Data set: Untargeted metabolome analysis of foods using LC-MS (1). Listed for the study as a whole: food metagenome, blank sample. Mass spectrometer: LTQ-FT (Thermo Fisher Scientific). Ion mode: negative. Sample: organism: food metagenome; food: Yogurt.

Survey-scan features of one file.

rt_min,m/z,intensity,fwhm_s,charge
9.95,982.738,9.5e3,17,-
9.95,771.806,9.4e3,27,-
9.95,901.282,9.1e3,34,-
9.95,951.762,8.9e3,11,-
9.95,1109.698,8.9e3,27,-
9.95,1104.209,8.8e3,28,-
9.95,679.312,8.7e3,15,-
9.95,521.473,8.5e3,34,-
9.95,637.837,8.4e3,34,-
9.95,1152.213,8.4e3,30,-
9.95,892.294,8.3e3,11,-
9.95,516.234,7.8e3,42,-
9.95,565.610,7.3e3,20,-
9.95,480.707,7.2e3,40,-
9.95,562.515,7.1e3,42,-
9.95,1118.882,7.1e3,36,-
9.95,1217.192,7.0e3,34,-
9.95,844.094,6.9e3,42,-
9.95,559.018,6.9e3,42,-
9.95,611.955,6.5e3,44,-
9.98,562.955,3.5e4,42,-
9.98,1068.686,2.5e4,28,-
9.98,1166.691,2.3e4,38,1
9.98,850.782,2.2e4,23,-
9.98,967.431,2.2e4,44,-
9.98,747.094,2.2e4,42,-
9.98,812.762,2.0e4,20,-
9.98,728.812,1.9e4,28,2
9.98,907.274,1.8e4,15,-
9.98,778.314,1.4e4,32,1
9.98,846.079,1.3e4,42,-
9.98,847.076,1.3e4,42,-
9.98,1160.701,1.3e4,35,-
9.98,751.778,1.3e4,28,-
9.98,940.725,1.3e4,32,-
9.98,786.801,1.2e4,38,-
9.98,835.305,1.2e4,36,-
9.98,712.336,1.1e4,36,-
9.98,517.968,1.1e4,42,2
9.98,1093.721,1.1e4,27,2
9.98,292.930,1.1e4,43,-
9.98,1111.199,1.1e4,27,2
9.98,1168.190,1.1e4,15,-
9.98,686.799,1.1e4,34,-
9.98,517.347,1.1e4,44,-
9.98,859.768,1.0e4,30,-
9.98,1040.727,1.0e4,40,-
9.98,769.326,1.0e4,40,-
9.98,450.507,9.3e3,42,-
9.98,418.889,9.0e3,11,-
9.98,873.748,8.9e3,15,-
9.98,1290.667,8.5e3,16,-
9.98,1232.668,7.9e3,15,-
9.98,519.589,7.8e3,40,-
9.98,942.721,7.8e3,27,-
9.98,518.715,7.7e3,40,-
9.98,480.815,7.6e3,38,-
10.01,690.565,2.8e4,11,-
10.01,842.793,2.2e4,30,-
10.01,988.731,1.9e4,23,2
10.01,174.956,1.8e4,42,-
10.01,394.612,1.4e4,7,-
10.01,638.831,1.2e4,30,-
10.01,1170.690,1.1e4,15,-
10.01,1296.649,9.9e3,36,-
10.01,505.881,8.5e3,46,-
10.01,808.745,8.3e3,25,-
10.01,744.789,6.6e3,13,-
10.01,840.150,6.4e3,44,-
10.03,790.812,7.2e3,7,-
10.03,421.895,7.0e3,5,-
10.03,676.831,6.7e3,8,-
10.09,592.879,9.7e3,13,-
10.09,546.874,7.4e3,8,-
10.09,530.896,7.3e3,8,-
10.12,462.921,7.0e3,9,-
10.20,518.994,7.8e3,14,-
10.25,469.204,2.6e4,17,1
10.30,307.151,1.8e4,18,1
10.35,780.419,1.1e4,15,1
10.35,672.368,1.0e4,15,1
10.46,1110.314,1.3e4,17,1
10.46,1137.331,8.8e3,14,2
10.54,588.898,2.6e4,14,-
10.54,656.885,1.3e4,16,-
10.54,690.518,9.9e3,13,-
10.54,613.792,9.6e3,12,-
10.54,729.910,9.3e3,12,-
10.54,593.935,9.0e3,16,-
10.54,789.163,7.6e3,17,-
10.54,577.961,7.4e3,9,-
10.54,645.948,6.9e3,14,-
10.54,766.777,6.7e3,14,-
10.54,818.790,6.3e3,9,-
10.54,552.418,6.1e3,9,-
10.58,452.923,3.6e4,18,-
10.58,520.910,2.1e4,18,-
10.58,808.834,1.9e4,11,-
10.58,661.922,1.1e4,14,-
10.58,813.871,9.6e3,9,-
10.58,745.884,9.0e3,11,-
10.58,748.834,8.8e3,9,-
10.58,614.828,8.3e3,9,-
10.58,876.822,7.6e3,11,-
10.62,740.846,3.3e4,13,1
10.62,892.796,2.7e4,13,-
10.62,696.820,1.8e4,20,-
10.62,1044.745,1.4e4,16,-
10.62,960.783,1.3e4,16,-
10.62,680.846,1.2e4,11,-
10.62,764.807,1.2e4,13,-
10.62,662.826,1.1e4,13,1
10.62,882.764,9.7e3,11,-
10.62,1128.707,9.6e3,11,-
10.62,959.738,9.3e3,9,-
10.62,832.795,9.2e3,11,-
10.62,916.756,8.9e3,13,-
10.62,612.859,8.0e3,11,-
10.62,829.845,7.9e3,9,-
10.62,402.908,7.8e3,16,-
10.62,677.896,6.3e3,16,-
10.62,798.802,6.1e3,13,-
10.66,1076.694,3.1e4,16,1
10.66,976.758,2.7e4,16,-
10.66,780.781,1.9e4,18,1
10.66,966.725,1.7e4,9,1
10.66,1016.693,1.7e4,11,-
10.66,602.826,1.7e4,11,-
10.66,628.832,1.6e4,20,-
10.66,848.770,1.4e4,13,1
10.66,806.788,1.2e4,9,-
10.66,890.750,1.2e4,11,1
10.66,594.839,1.0e4,11,-
10.66,654.839,9.5e3,13,-
10.66,950.752,9.3e3,9,-
10.66,958.738,9.3e3,11,-
10.66,753.198,6.6e3,11,-
10.69,1092.667,3.8e4,14,1
10.69,1108.640,3.2e4,18,1
10.69,746.788,2.7e4,14,1
10.69,712.794,2.5e4,16,1
10.69,678.800,2.3e4,14,1
10.69,1160.657,2.3e4,11,-
10.69,822.763,2.2e4,14,1
10.69,670.813,2.1e4,13,-
10.69,814.775,2.1e4,11,1
10.69,1060.720,2.0e4,18,-
10.69,754.775,2.0e4,16,-
10.69,932.731,2.0e4,11,1
10.69,738.801,2.0e4,13,-
10.69,1176.630,1.9e4,26,-
10.69,831.748,1.9e4,14,-
10.69,948.705,1.8e4,21,1
10.69,755.774,1.7e4,9,-
10.69,982.698,1.7e4,26,1
10.69,830.750,1.7e4,18,-
10.69,687.786,1.7e4,11,-
10.69,1124.615,1.6e4,28,-
10.69,898.737,1.6e4,11,1
10.69,1144.682,1.6e4,13,-
10.69,838.737,1.5e4,11,-
10.69,610.813,1.4e4,16,-
10.69,964.676,1.4e4,13,-
10.69,839.736,1.3e4,11,-
10.69,1244.619,1.2e4,11,-
10.69,990.685,1.1e4,22,-
10.69,180.973,1.1e4,28,-
10.69,1260.594,1.0e4,21,-
10.69,1001.719,9.8e3,16,-
10.69,892.700,9.3e3,16,-
10.69,537.888,8.7e3,13,-
10.69,823.264,8.3e3,16,-
10.69,1119.672,7.8e3,16,-
10.69,703.760,7.7e3,9,-
10.69,984.744,6.4e3,11,-
10.69,761.858,6.3e3,13,-
10.73,1056.627,3.6e4,28,-
10.73,762.762,2.4e4,20,1
10.73,644.806,2.2e4,16,1
10.73,418.881,2.1e4,16,-
10.73,991.685,2.1e4,14,-
10.73,728.767,2.1e4,11,1
10.73,864.744,2.1e4,11,1
10.73,796.756,2.0e4,26,1
10.73,770.748,1.8e4,26,1
10.73,880.717,1.8e4,14,1
10.73,847.723,1.7e4,11,-
10.73,906.724,1.6e4,16,1
10.73,686.787,1.6e4,24,-
10.73,821.719,1.5e4,28,-
10.73,812.728,1.5e4,26,-
10.73,660.780,1.5e4,26,-
10.73,974.712,1.5e4,11,-
10.73,915.711,1.4e4,20,-
10.73,350.894,1.4e4,30,-
10.73,922.698,1.3e4,9,-
10.73,1126.613,1.3e4,26,-
10.73,914.712,1.2e4,16,-
10.73,618.800,1.1e4,11,-
10.73,1178.629,1.0e4,11,-
10.77,694.774,2.2e4,18,-
10.77,424.962,2.1e4,32,-
10.77,813.729,1.3e4,13,-
10.80,1030.636,4.1e4,13,-
10.80,558.814,4.0e4,13,-
10.80,778.750,4.0e4,11,-
10.80,490.827,3.9e4,13,-
10.80,978.623,3.5e4,15,-
10.80,1085.353,3.5e4,11,1
10.80,1014.661,3.5e4,13,-
10.80,506.801,3.3e4,13,-
10.80,626.802,3.1e4,13,-
10.80,1046.608,3.0e4,13,-
10.80,422.840,2.8e4,13,-
10.80,980.621,2.7e4,9,-
10.80,930.700,2.6e4,11,-
10.80,354.852,2.4e4,9,-
10.80,1114.597,2.3e4,17,-
10.80,1098.623,2.2e4,9,-
10.80,565.048,2.1e4,9,-
10.80,338.878,2.1e4,9,-
10.80,846.737,2.1e4,9,-
10.80,880.683,1.9e4,13,-
10.80,406.866,1.9e4,9,-
10.80,474.853,1.8e4,11,-
10.80,1064.583,1.6e4,9,-
10.80,660.747,1.6e4,9,-
10.80,690.697,1.6e4,19,-
10.80,1192.603,1.5e4,24,-
10.80,828.670,1.5e4,11,-
10.80,1198.559,1.4e4,9,-
10.80,610.828,1.2e4,11,-
10.80,334.920,7.5e3,23,-
10.84,826.672,3.8e4,13,-
10.84,894.660,3.7e4,13,-
10.84,674.723,3.2e4,13,-
10.84,606.737,3.0e4,15,-
10.84,438.813,2.7e4,13,-
10.84,994.596,2.6e4,9,-
10.84,522.775,2.6e4,11,-
10.84,758.685,2.6e4,13,-
10.84,964.645,2.3e4,11,-
10.84,948.672,2.3e4,9,-
10.84,1032.634,2.2e4,9,-
10.84,910.638,2.2e4,23,-
10.84,1062.584,2.2e4,19,-
10.84,896.657,2.2e4,13,-
10.84,1048.608,2.0e4,11,-
10.84,812.696,2.0e4,11,-
10.84,270.891,1.8e4,11,-
10.84,728.734,1.8e4,9,-
10.84,744.708,1.7e4,11,-
10.84,592.760,1.6e4,11,-
10.84,370.826,1.6e4,9,-
10.84,1130.571,1.5e4,9,-
10.84,760.684,1.4e4,9,-
10.84,676.721,1.2e4,9,-
10.84,864.708,1.2e4,13,-
10.88,434.855,1.8e4,28,-
10.88,779.734,9.8e3,21,-
10.88,1010.566,9.1e3,13,-
10.91,636.957,4.0e4,12,-
10.91,974.664,3.2e4,28,-
10.91,772.931,3.0e4,10,-
10.91,573.024,3.0e4,10,-
10.91,704.944,3.0e4,12,-
10.91,489.063,3.0e4,10,-
10.91,940.855,2.6e4,10,-
10.91,804.880,2.5e4,12,-
10.91,552.996,2.5e4,8,-
10.91,641.011,2.3e4,8,-
10.91,656.984,2.2e4,8,-
10.91,724.973,2.0e4,8,-
10.91,1074.600,2.0e4,17,-
10.91,898.904,2.0e4,10,-
10.91,505.037,1.8e4,15,-
10.91,746.955,1.8e4,8,-
10.91,737.758,1.7e4,26,-
10.91,998.841,1.5e4,8,-
10.91,702.760,1.3e4,28,-
10.91,483.398,9.9e3,17,-
10.91,960.688,8.6e3,24,-
10.94,568.969,4.1e4,10,-
10.94,720.918,3.9e4,12,-
10.94,872.867,3.5e4,12,-
10.94,788.905,3.5e4,12,-
10.94,620.983,3.4e4,10,-
10.94,956.829,2.8e4,10,-
10.94,652.930,2.7e4,12,-
10.94,830.916,2.6e4,10,-
10.94,856.894,2.5e4,12,-
10.94,485.008,2.4e4,10,-
10.94,982.866,2.3e4,8,-
10.94,914.879,2.0e4,10,-
10.94,940.814,1.8e4,8,-
10.94,401.047,1.7e4,12,-
10.94,846.891,1.6e4,8,-
10.94,762.929,1.4e4,12,-
10.94,1109.549,1.4e4,22,-
10.94,973.667,1.3e4,30,-
10.94,930.851,1.3e4,10,-
10.94,588.998,1.3e4,10,-
10.94,695.773,1.0e4,22,-
10.94,1034.878,9.7e3,8,-
10.94,1140.592,8.9e3,19,-
10.98,652.889,3.8e4,10,-
10.98,1040.749,3.5e4,8,-
10.98,616.850,2.7e4,22,-
10.98,1072.602,2.0e4,17,-
10.98,1006.611,1.8e4,10,-
10.98,736.891,1.7e4,10,-
10.98,534.791,1.2e4,38,-
11.01,920.748,3.5e4,10,-
11.01,1004.709,3.5e4,9,-
11.01,1072.697,3.3e4,9,-
11.01,920.653,3.3e4,28,-
11.01,838.688,3.1e4,26,-
11.01,578.894,3.1e4,9,-
11.01,562.920,3.0e4,10,-
11.01,990.735,2.9e4,10,-
11.01,720.877,2.8e4,8,-
11.01,410.971,2.8e4,9,-
11.01,990.638,2.8e4,19,-
11.01,516.914,2.8e4,10,-
11.01,462.102,2.7e4,10,-
11.01,700.715,2.4e4,12,-
11.01,478.959,2.1e4,8,-
11.01,342.984,2.0e4,10,-
11.01,646.881,2.0e4,10,-
11.01,974.759,1.8e4,10,-
11.01,327.010,1.8e4,8,-
11.01,618.751,1.8e4,10,-
11.01,700.811,1.7e4,9,-
11.01,922.650,1.7e4,22,-
11.01,854.662,1.7e4,10,-
11.01,754.823,1.6e4,10,-
11.05,686.739,2.7e4,19,-
11.05,518.817,2.6e4,28,-
11.05,852.664,2.3e4,15,-
11.05,366.868,2.2e4,17,-
11.05,541.967,2.1e4,10,-
11.05,450.829,2.0e4,27,-
11.05,1004.613,2.0e4,24,-
11.05,380.844,1.9e4,21,-
11.05,784.675,1.4e4,21,-
11.05,196.947,1.4e4,21,-
11.09,1381.056,3.9e4,14,-
11.09,557.941,3.7e4,8,-
11.09,467.972,3.5e4,10,-
11.09,489.954,3.4e4,8,-
11.09,920.711,3.2e4,23,-
11.09,519.985,2.7e4,8,-
11.09,551.933,2.1e4,8,-
11.09,368.289,1.7e4,46,-
11.09,565.609,1.7e4,46,-
11.09,1109.529,1.2e4,14,-
11.09,702.712,1.2e4,14,-
11.12,520.717,3.8e4,41,-
11.12,384.010,3.6e4,13,-
11.12,484.828,3.6e4,8,-
11.12,693.873,3.5e4,13,-
11.12,590.772,3.4e4,6,-
11.12,615.795,3.2e4,81,-
11.12,700.191,3.1e4,12,-
11.12,573.915,3.0e4,8,-
11.12,394.583,2.9e4,24,-
11.12,826.682,2.7e4,8,-
11.12,742.719,2.5e4,8,-
11.12,460.346,2.2e4,16,-
11.12,518.715,2.0e4,26,-
11.12,670.716,1.8e4,63,-
11.12,800.127,1.8e4,10,-
11.12,564.131,1.5e4,39,-
11.12,812.663,1.4e4,8,-
11.12,926.617,1.4e4,10,-
11.15,674.733,3.7e4,10,-
11.15,606.746,3.4e4,10,-
11.15,568.790,3.4e4,10,-
11.15,1104.816,3.3e4,22,-
11.15,519.944,3.0e4,8,-
11.15,587.930,3.0e4,8,-
11.15,1354.016,2.8e4,62,-
11.15,671.891,2.4e4,8,-
11.15,622.719,2.4e4,8,-
11.15,794.691,2.3e4,8,-
11.15,709.847,2.3e4,8,-
11.15,784.152,2.2e4,12,-
11.15,506.811,2.1e4,8,-
11.15,960.970,2.0e4,70,-
11.15,561.637,2.0e4,85,-
11.15,688.747,1.9e4,8,-
11.15,552.816,1.9e4,10,-
11.15,521.471,1.9e4,20,-
11.15,519.964,1.7e4,79,-
11.15,450.789,1.5e4,77,-
11.15,673.646,1.3e4,12,-
11.19,620.761,3.8e4,10,-
11.19,636.735,3.8e4,8,-
11.19,674.488,3.7e4,77,-
11.19,1125.885,3.7e4,84,-
